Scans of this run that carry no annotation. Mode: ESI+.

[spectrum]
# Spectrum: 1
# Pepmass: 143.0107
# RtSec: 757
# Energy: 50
"mass","abundance %"
"56.076","21"
"59.931","41"
"72.938","36"
"90.948","27"
"95.050","25"
"96.053","27"
"97.008","34"
"113.964","29"
"118.968","100"
"119.988","28"
"120.024","60"
"137.998","37"

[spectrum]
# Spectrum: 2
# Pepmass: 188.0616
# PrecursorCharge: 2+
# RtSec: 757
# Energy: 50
"mass","abundance %"
"55.935","16"
"57.071","32"
"61.504","7"
"83.086","16"
"88.022","38"
"91.389","7"
"118.968","11"
"119.975","8"
"123.964","18"
"126.972","10"
"135.945","7"
"140.951","9"
"175.929","7"
"221.919","34"
"231.995","93"
"250.006","100"
"255.011","18"
"273.022","11"

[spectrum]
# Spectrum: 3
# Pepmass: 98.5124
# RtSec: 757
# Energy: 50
"mass","abundance %"
"56.965","100"

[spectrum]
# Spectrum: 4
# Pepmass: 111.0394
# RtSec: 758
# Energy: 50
"mass","abundance %"
"77.999","8"
"87.005","100"
"88.005","7"
"96.010","18"
"97.010","7"

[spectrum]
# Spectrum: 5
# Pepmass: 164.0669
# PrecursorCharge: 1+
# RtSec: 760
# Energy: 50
"mass","abundance %"
"72.938","3"
"82.014","15"
"90.948","2"
"100.025","100"
"105.034","12"
"113.964","3"
"118.035","47"
"122.019","2"
"123.040","11"
"131.974","2"
"139.985","3"
"141.051","5"

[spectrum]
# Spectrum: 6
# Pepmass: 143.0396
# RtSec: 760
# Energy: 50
"mass","abundance %"
"59.931","44"
"60.951","32"
"60.958","29"
"72.938","29"
"74.897","21"
"83.959","19"
"97.008","28"
"99.854","21"
"100.126","24"
"101.071","38"
"113.964","42"
"118.968","100"
"119.988","25"
"120.024","74"
"131.974","32"
"137.998","38"

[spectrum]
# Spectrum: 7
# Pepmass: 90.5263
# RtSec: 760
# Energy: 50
"mass","abundance %"
"69.939","92"
"72.081","100"

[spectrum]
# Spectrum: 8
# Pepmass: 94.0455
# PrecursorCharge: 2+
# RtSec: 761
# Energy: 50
"mass","abundance %"
"62.025","5"
"71.030","100"
"80.035","27"
"82.538","22"
"91.543","3"
"94.045","4"
"100.025","4"

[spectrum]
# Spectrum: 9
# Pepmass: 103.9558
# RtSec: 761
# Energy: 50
"mass","abundance %"
"53.976","9"
"58.066","100"
"60.081","12"
"60.958","19"
"62.930","93"
"81.015","12"
"90.020","20"

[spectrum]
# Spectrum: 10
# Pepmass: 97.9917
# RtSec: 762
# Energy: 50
"mass","abundance %"
"56.050","3"
"56.966","100"

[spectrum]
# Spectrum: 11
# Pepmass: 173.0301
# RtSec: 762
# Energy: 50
"mass","abundance %"
"89.907","5"
"89.940","4"
"90.904","100"
"97.008","3"
"99.004","24"
"107.951","4"
"108.914","10"
"122.019","84"
"125.961","4"
"130.966","3"
"131.930","38"
"132.004","7"
"145.035","10"
"148.977","11"
"149.940","88"
"150.014","41"
"167.951","8"
"173.030","4"

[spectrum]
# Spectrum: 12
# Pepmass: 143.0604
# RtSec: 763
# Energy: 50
"mass","abundance %"
"59.931","38"
"60.951","33"
"72.938","20"
"84.979","18"
"96.053","21"
"97.008","48"
"101.071","23"
"113.964","37"
"118.968","100"
"119.988","46"
"120.024","69"
"123.148","19"
"127.018","25"
"137.998","45"

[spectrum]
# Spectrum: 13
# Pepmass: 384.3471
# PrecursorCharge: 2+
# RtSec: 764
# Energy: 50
"mass","abundance %"
"55.358","25"
"64.064","25"
"69.070","42"
"80.948","61"
"83.086","31"
"88.796","25"
"95.086","24"
"97.101","28"
"113.804","23"
"120.351","25"
"128.374","23"
"175.776","31"
"190.211","25"
"208.947","27"
"222.652","100"
"222.664","50"
"359.171","29"
"422.784","31"

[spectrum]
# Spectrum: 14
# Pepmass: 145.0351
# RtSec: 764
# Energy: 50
"mass","abundance %"
"62.930","36"
"103.956","4"
"121.966","100"
"122.019","4"

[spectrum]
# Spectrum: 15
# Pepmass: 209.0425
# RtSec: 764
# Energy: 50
"mass","abundance %"
"56.965","3"
"57.071","11"
"84.960","100"
"102.971","17"
"117.960","3"
"120.981","4"
"125.986","6"
"143.997","5"
"149.060","7"

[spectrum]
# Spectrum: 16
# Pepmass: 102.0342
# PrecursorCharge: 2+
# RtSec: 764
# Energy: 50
"mass","abundance %"
"50.696","4"
"56.965","100"
"58.505","12"
"59.061","39"
"67.510","23"
"70.013","16"
"74.061","5"
"76.516","12"
"79.018","79"
"80.195","3"
"84.089","3"
"88.024","76"
"90.526","12"
"97.029","8"
"99.532","11"
"115.216","3"
"115.685","3"
"157.576","3"

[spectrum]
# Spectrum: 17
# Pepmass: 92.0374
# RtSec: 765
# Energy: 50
"mass","abundance %"
"52.019","100"
"61.041","7"
"62.990","6"
"65.027","18"
"68.057","7"
"92.037","15"

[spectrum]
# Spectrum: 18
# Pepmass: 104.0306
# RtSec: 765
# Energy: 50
"mass","abundance %"
"56.965","12"
"58.066","100"
"60.081","13"
"60.958","18"
"62.930","77"
"81.015","15"
"90.020","14"

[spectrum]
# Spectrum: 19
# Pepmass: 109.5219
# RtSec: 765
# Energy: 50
"mass","abundance %"
"67.055","4"
"77.999","5"
"86.007","31"
"87.005","100"
"91.123","2"
"95.012","5"
"96.010","22"

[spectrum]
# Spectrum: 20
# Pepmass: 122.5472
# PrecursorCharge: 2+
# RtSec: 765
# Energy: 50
"mass","abundance %"
"55.363","15"
"59.418","15"
"59.942","14"
"69.736","16"
"74.393","16"
"79.018","25"
"82.014","25"
"88.024","18"
"90.338","20"
"100.025","49"
"104.883","14"
"108.794","14"
"112.774","14"
"118.218","16"
"176.358","14"
"179.682","19"
"190.509","15"
"220.477","100"

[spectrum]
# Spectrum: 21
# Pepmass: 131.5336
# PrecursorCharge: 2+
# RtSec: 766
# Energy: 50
"mass","abundance %"
"50.094","7"
"54.738","8"
"79.427","10"
"88.239","8"
"90.904","26"
"93.505","10"
"96.515","12"
"99.004","54"
"107.951","9"
"117.849","8"
"118.263","8"
"122.019","100"
"123.936","10"
"150.014","10"
"218.046","8"
"218.968","76"
"239.011","9"
"239.719","9"

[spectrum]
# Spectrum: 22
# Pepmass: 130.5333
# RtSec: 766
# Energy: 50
"mass","abundance %"
"72.060","7"
"78.998","12"
"88.953","10"
"97.008","100"
"120.024","24"

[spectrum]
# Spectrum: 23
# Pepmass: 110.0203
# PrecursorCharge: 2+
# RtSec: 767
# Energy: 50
"mass","abundance %"
"77.999","5"
"86.007","7"
"86.506","3"
"87.005","100"
"89.507","2"
"96.010","20"
"98.512","23"
"110.020","3"
"111.969","2"
"113.964","26"
"131.974","14"
"154.990","2"

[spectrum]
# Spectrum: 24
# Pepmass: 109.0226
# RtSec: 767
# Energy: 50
"mass","abundance %"
"67.055","11"
"85.007","60"
"86.007","100"
"95.012","28"
"104.021","8"

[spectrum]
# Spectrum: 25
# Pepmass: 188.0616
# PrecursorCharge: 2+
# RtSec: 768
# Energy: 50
"mass","abundance %"
"52.981","9"
"55.935","13"
"57.071","42"
"64.570","11"
"83.086","15"
"88.022","41"
"88.074","10"
"90.948","17"
"118.968","13"
"119.976","12"
"123.965","28"
"128.951","10"
"200.117","9"
"221.925","54"
"231.995","98"
"250.006","100"
"255.010","11"
"264.051","10"

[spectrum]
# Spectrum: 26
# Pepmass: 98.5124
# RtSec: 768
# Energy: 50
"mass","abundance %"
"56.965","100"

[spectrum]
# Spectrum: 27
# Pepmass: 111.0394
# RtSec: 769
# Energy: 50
"mass","abundance %"
"77.999","6"
"87.005","100"
"88.005","10"
"96.010","18"
"97.010","8"

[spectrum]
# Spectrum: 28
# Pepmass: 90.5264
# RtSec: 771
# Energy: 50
"mass","abundance %"
"56.995","80"
"72.082","100"

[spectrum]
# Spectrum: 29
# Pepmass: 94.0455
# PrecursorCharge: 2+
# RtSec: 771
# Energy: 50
"mass","abundance %"
"62.024","4"
"71.030","100"
"80.035","34"
"82.538","29"
"91.543","6"
"94.045","5"
"100.025","4"

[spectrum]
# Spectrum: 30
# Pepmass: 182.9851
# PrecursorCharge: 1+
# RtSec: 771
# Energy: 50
"mass","abundance %"
"56.943","14"
"58.954","8"
"72.938","23"
"79.022","4"
"90.948","11"
"93.037","7"
"97.969","3"
"99.981","4"
"107.053","3"
"113.964","100"
"117.991","28"
"118.967","10"
"121.068","4"
"131.974","42"
"136.001","23"
"137.002","5"
"154.990","11"
"159.969","4"

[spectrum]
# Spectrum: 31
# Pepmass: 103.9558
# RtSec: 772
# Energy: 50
"mass","abundance %"
"58.066","100"
"60.082","12"
"60.958","20"
"62.930","58"
"78.026","9"
"81.015","17"
"89.022","10"

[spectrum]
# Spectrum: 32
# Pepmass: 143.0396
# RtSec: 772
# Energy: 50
"mass","abundance %"
"51.943","19"
"56.943","31"
"59.931","40"
"60.951","28"
"60.958","34"
"61.940","21"
"66.900","20"
"72.938","40"
"90.865","16"
"97.008","26"
"101.072","19"
"113.964","54"
"116.038","19"
"118.967","100"
"119.988","43"
"120.024","46"
"127.018","22"
"137.998","29"

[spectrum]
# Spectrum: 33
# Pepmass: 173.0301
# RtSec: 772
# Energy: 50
"mass","abundance %"
"89.907","3"
"89.940","3"
"90.904","100"
"99.004","18"
"107.951","3"
"108.914","9"
"122.019","68"
"125.961","4"
"126.925","3"
"130.966","3"
"131.930","39"
"132.004","4"
"145.035","7"
"148.977","7"
"149.940","79"
"150.014","30"
"167.951","6"
"173.030","3"

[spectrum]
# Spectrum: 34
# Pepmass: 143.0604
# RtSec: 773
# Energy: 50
"mass","abundance %"
"59.931","34"
"60.951","32"
"60.958","19"
"66.045","14"
"67.916","13"
"72.938","23"
"77.023","13"
"85.120","12"
"97.008","29"
"113.964","37"
"118.968","100"
"119.988","34"
"120.024","34"
"131.974","19"
"137.998","24"

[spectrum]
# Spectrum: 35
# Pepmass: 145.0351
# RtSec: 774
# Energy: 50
"mass","abundance %"
"62.930","37"
"103.956","6"
"121.966","100"

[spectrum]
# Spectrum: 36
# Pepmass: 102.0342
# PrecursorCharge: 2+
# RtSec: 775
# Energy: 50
"mass","abundance %"
"56.966","100"
"58.505","9"
"59.061","45"
"62.566","3"
"65.238","3"
"67.511","28"
"70.013","10"
"74.060","4"
"76.516","19"
"79.018","92"
"88.024","66"
"90.526","11"
"97.029","5"
"99.531","5"
"122.804","3"
"159.681","4"
"201.472","3"
"203.023","3"

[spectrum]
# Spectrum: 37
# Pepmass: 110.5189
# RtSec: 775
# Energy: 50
"mass","abundance %"
"77.999","7"
"87.005","100"
"88.005","3"
"96.010","18"

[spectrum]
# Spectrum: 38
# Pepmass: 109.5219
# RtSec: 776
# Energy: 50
"mass","abundance %"
"77.999","5"
"86.007","25"
"87.005","100"
"95.012","5"
"96.010","19"

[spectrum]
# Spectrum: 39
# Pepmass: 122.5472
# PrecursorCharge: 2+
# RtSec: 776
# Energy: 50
"mass","abundance %"
"51.890","13"
"79.018","17"
"82.014","16"
"82.640","13"
"85.212","14"
"88.024","14"
"95.942","15"
"97.129","16"
"100.025","48"
"104.978","14"
"114.861","14"
"118.035","18"
"125.127","13"
"171.142","16"
"220.024","100"

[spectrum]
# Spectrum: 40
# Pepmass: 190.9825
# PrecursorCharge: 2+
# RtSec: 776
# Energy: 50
"mass","abundance %"
"72.938","32"
"80.948","14"
"107.906","17"
"111.968","9"
"113.964","100"
"122.969","15"
"128.951","13"
"130.966","12"
"131.974","52"
"136.462","10"
"141.958","10"
"143.927","10"
"145.467","28"
"148.977","18"
"149.023","38"
"154.990","9"
"166.943","12"
"220.486","44"

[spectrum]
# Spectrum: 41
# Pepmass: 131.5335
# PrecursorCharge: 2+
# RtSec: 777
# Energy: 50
"mass","abundance %"
"51.463","10"
"71.930","13"
"83.247","11"
"90.904","29"
"98.183","10"
"99.004","60"
"122.019","100"
"125.351","10"
"125.961","16"
"145.035","11"
"148.977","17"
"150.014","14"
"164.321","11"
"167.504","10"
"179.589","10"
"219.092","9"
"219.775","15"
"219.788","56"

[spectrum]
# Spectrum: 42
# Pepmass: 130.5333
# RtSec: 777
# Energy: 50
"mass","abundance %"
"71.930","16"
"74.097","12"
"78.998","15"
"88.953","22"
"97.008","100"
"107.951","10"
"112.149","11"
"120.024","28"
"126.856","9"

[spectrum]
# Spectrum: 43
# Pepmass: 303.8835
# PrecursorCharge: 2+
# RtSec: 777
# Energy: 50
"mass","abundance %"
"72.938","3"
"84.960","3"
"180.888","14"
"197.891","3"
"198.899","5"
"203.904","3"
"208.883","46"
"215.901","6"
"222.657","5"
"224.877","4"
"226.893","100"
"231.899","6"
"233.883","8"
"234.386","7"
"234.891","3"
"239.380","4"
"248.384","4"
"249.909","11"

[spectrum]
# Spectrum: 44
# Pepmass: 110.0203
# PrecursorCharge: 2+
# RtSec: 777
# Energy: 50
"mass","abundance %"
"77.999","5"
"86.007","6"
"86.506","3"
"87.005","100"
"95.012","2"
"96.010","21"
"98.512","23"
"111.969","2"
"113.964","28"
"131.974","13"
"217.369","3"
"217.382","8"

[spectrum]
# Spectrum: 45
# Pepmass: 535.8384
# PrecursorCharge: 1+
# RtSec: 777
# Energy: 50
"mass","abundance %"
"56.000","28"
"63.023","28"
"65.916","28"
"80.948","50"
"207.871","38"
"226.893","61"
"272.993","31"
"285.816","39"
"299.061","34"
"308.807","77"
"314.818","53"
"326.817","36"
"336.802","100"
"424.034","30"
"424.090","42"
"424.130","45"
"424.162","41"
"424.191","39"

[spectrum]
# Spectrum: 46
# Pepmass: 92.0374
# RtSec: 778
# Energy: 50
"mass","abundance %"
"50.016","8"
"50.955","7"
"52.019","100"
"65.027","8"
"65.039","8"
"89.099","8"
"92.037","13"

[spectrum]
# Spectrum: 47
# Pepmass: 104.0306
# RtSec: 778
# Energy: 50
"mass","abundance %"
"58.066","100"
"60.081","14"
"60.958","21"
"62.930","86"
"81.015","18"
"90.020","14"
"101.965","10"

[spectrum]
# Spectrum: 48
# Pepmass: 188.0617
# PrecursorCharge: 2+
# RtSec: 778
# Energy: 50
"mass","abundance %"
"55.935","59"
"57.071","33"
"73.247","10"
"83.086","22"
"88.022","41"
"90.948","15"
"101.447","12"
"105.935","14"
"110.191","11"
"118.943","12"
"123.964","37"
"131.975","15"
"174.517","12"
"221.090","72"
"231.995","84"
"250.006","100"
"255.011","14"
"309.365","11"

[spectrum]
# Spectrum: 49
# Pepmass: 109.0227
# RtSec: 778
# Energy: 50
"mass","abundance %"
"52.927","8"
"67.055","9"
"85.007","39"
"86.007","100"
"93.058","10"
"94.013","15"
"95.012","10"

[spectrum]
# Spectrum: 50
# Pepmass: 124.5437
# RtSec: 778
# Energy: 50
"mass","abundance %"
"63.032","21"
"83.061","100"
"101.026","92"
"107.061","63"

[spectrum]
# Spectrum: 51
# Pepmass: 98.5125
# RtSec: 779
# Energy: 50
"mass","abundance %"
"56.966","100"

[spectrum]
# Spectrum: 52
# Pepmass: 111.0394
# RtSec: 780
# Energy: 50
"mass","abundance %"
"77.999","5"
"87.005","100"
"88.005","6"
"96.010","18"
"97.010","6"

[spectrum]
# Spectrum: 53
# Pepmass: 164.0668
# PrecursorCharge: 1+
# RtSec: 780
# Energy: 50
"mass","abundance %"
"72.938","3"
"82.014","19"
"100.025","100"
"105.034","13"
"113.964","2"
"118.035","51"
"122.020","3"
"123.040","13"
"139.985","3"
"141.051","6"

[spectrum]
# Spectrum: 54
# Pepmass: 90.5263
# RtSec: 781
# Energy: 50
"mass","abundance %"
"55.940","100"
"77.951","99"
"87.931","96"

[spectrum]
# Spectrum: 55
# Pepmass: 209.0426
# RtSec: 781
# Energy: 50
"mass","abundance %"
"57.071","10"
"84.960","100"
"102.971","16"
"120.981","3"
"125.986","5"
"143.997","3"
"149.060","5"

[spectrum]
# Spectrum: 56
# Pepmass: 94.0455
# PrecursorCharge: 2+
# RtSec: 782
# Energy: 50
"mass","abundance %"
"62.024","4"
"71.030","100"
"80.035","35"
"82.538","28"
"91.543","6"
"94.046","4"
"100.025","4"
"118.035","2"

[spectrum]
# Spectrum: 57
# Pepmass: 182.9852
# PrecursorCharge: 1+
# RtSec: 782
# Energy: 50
"mass","abundance %"
"56.943","12"
"58.954","13"
"72.938","25"
"75.027","6"
"79.022","8"
"90.948","16"
"93.037","16"
"99.980","8"
"107.052","6"
"113.964","100"
"117.991","47"
"118.968","11"
"118.991","6"
"131.974","41"
"136.001","52"
"141.006","6"
"154.990","12"
"159.017","7"

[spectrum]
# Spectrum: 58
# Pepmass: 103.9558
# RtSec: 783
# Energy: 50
"mass","abundance %"
"58.019","8"
"58.066","100"
"60.081","14"
"60.958","21"
"62.930","78"
"80.107","9"
"81.015","16"

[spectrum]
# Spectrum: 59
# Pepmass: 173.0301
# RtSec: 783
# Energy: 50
"mass","abundance %"
"72.045","3"
"89.940","4"
"90.904","91"
"97.008","3"
"99.004","29"
"107.951","4"
"108.914","8"
"122.019","100"
"125.961","6"
"130.966","3"
"131.930","30"
"132.004","5"
"145.035","11"
"148.977","9"
"149.940","74"
"150.014","47"
"167.951","5"
"173.030","4"

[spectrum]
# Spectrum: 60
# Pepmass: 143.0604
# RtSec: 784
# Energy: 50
"mass","abundance %"
"60.951","35"
"77.039","33"
"95.050","42"
"97.008","37"
"109.858","32"
"113.964","39"
"118.968","100"
"119.988","29"
"120.024","66"
"128.123","36"
"128.937","37"
"137.998","73"

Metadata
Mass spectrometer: Thermo Q Exactive HF hybrid Orbitrap
This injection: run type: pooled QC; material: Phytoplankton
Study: Kīlauea lava fuels phytoplankton bloom in the North Pacific Ocean - study of particulate metabolites
